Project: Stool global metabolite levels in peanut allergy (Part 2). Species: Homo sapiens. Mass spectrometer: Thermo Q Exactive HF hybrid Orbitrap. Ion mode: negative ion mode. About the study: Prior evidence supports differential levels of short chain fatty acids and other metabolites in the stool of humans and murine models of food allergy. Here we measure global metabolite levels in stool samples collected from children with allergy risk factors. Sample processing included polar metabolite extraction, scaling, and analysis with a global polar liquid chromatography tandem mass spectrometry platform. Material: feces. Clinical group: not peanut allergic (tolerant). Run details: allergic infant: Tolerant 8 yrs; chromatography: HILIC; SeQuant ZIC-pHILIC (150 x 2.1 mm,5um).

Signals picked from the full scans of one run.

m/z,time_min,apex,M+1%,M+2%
158.0453,7.67,9.7e4,-,-
135.0444,7.67,8.3e4,-,-
149.0603,7.67,7.4e4,-,-
300.0937,7.67,7.3e4,-,-
117.0549,7.67,6.8e4,-,-
209.0485,7.67,6.7e4,-,-
180.0441,7.67,5.2e4,-,-
122.5668,7.67,4.2e4,-,-
260.1139,7.67,3.6e4,-,-
349.0950,7.67,3.5e4,-,-
243.0984,7.67,3.5e4,-,-
163.0606,7.70,1.4e5,-,-
145.0500,7.70,9.9e4,-,-
248.1137,7.70,9.8e4,-,-
259.0824,7.70,9.7e4,-,-
160.0973,7.70,5.8e4,-,-
188.0560,7.70,5.5e4,-,-
201.0768,7.70,5.2e4,-,-
227.1285,7.70,4.8e4,-,-
273.1821,7.70,4.4e4,-,-
273.0980,7.70,4.1e4,-,-
170.0453,7.70,3.9e4,-,-
140.0347,7.70,3.8e4,-,-
303.1561,7.70,3.7e4,-,-
129.0549,7.72,1.5e5,-,-
257.0780,7.72,1.4e5,-,-
200.0564,7.72,1.1e5,-,-
154.0464,7.72,8.7e4,-,-
88.0474,7.72,8.7e4,-,-
309.1012,7.72,8.5e4,-,-
103.0389,7.72,6.5e4,-,-
247.0820,7.72,6.3e4,-,-
142.0867,7.72,6.3e4,-,-
263.0672,7.72,6.2e4,-,-
73.0399,7.72,6.0e4,-,-
169.0169,7.72,5.8e4,-,-
87.0591,7.72,5.7e4,-,-
102.0632,7.72,4.9e4,-,-
256.0675,7.72,4.8e4,-,-
186.0403,7.72,4.8e4,-,-
295.1298,7.72,4.3e4,-,-
158.0816,7.72,3.9e4,-,-
97.0283,7.72,3.5e4,-,-
223.0969,7.72,3.4e4,-,-
127.0393,7.75,2.4e5,-,-
287.1499,7.75,1.3e5,-,-
411.1410,7.75,1.3e5,30,-
115.0391,7.75,1.2e5,-,-
88.0475,7.75,1.1e5,-,-
213.0877,7.75,1.1e5,-,-
134.0484,7.75,1.0e5,-,-
263.0407,7.75,9.8e4,-,-
292.1401,7.75,8.9e4,-,-
268.9616,7.75,8.8e4,-,-
91.0389,7.75,8.3e4,-,-
212.0562,7.75,8.0e4,-,-
199.0609,7.75,7.5e4,-,-
143.0344,7.75,7.4e4,-,-
113.0235,7.75,6.4e4,-,-
98.0238,7.75,6.3e4,-,-
265.0930,7.75,6.1e4,-,-
95.9790,7.75,6.0e4,-,-
147.0308,7.75,6.0e4,-,-
293.1071,7.75,5.6e4,-,-
233.1543,7.75,5.5e4,-,-
230.1143,7.75,5.5e4,-,-
218.0667,7.75,5.3e4,-,-
155.0343,7.75,4.9e4,-,-
283.0855,7.75,4.7e4,-,-
146.0275,7.75,4.6e4,-,-
391.1262,7.75,4.2e4,-,-
276.1090,7.75,4.1e4,-,-
141.0549,7.75,4.1e4,-,-
216.0510,7.75,4.1e4,-,-
252.0803,7.75,3.7e4,-,-
156.0295,7.75,3.6e4,-,-
122.0601,7.75,3.5e4,-,-
224.0925,7.78,2.4e5,-,-
157.1228,7.78,1.8e5,12,-
206.7493,7.78,1.5e5,-,-
205.3453,7.78,1.4e5,-,-
272.0774,7.78,1.4e5,-,-
175.0242,7.78,8.3e4,-,-
209.1025,7.78,8.3e4,-,-
198.0769,7.78,7.3e4,-,-
499.1572,7.78,6.9e4,-,-
171.0660,7.78,6.7e4,-,-
196.0615,7.78,6.3e4,-,-
175.0607,7.78,5.6e4,-,-
87.0075,7.78,5.5e4,-,-
271.0824,7.78,5.1e4,-,-
273.0769,7.78,4.8e4,-,-
427.0712,7.78,4.6e4,-,-
121.0574,7.78,4.3e4,-,-
145.0135,7.78,4.1e4,-,-
77.7714,7.78,3.7e4,-,-
160.0397,7.80,2.5e5,-,-
115.0756,7.80,1.4e5,-,-
285.1090,7.80,1.3e5,-,-
143.0707,7.80,1.3e5,-,-
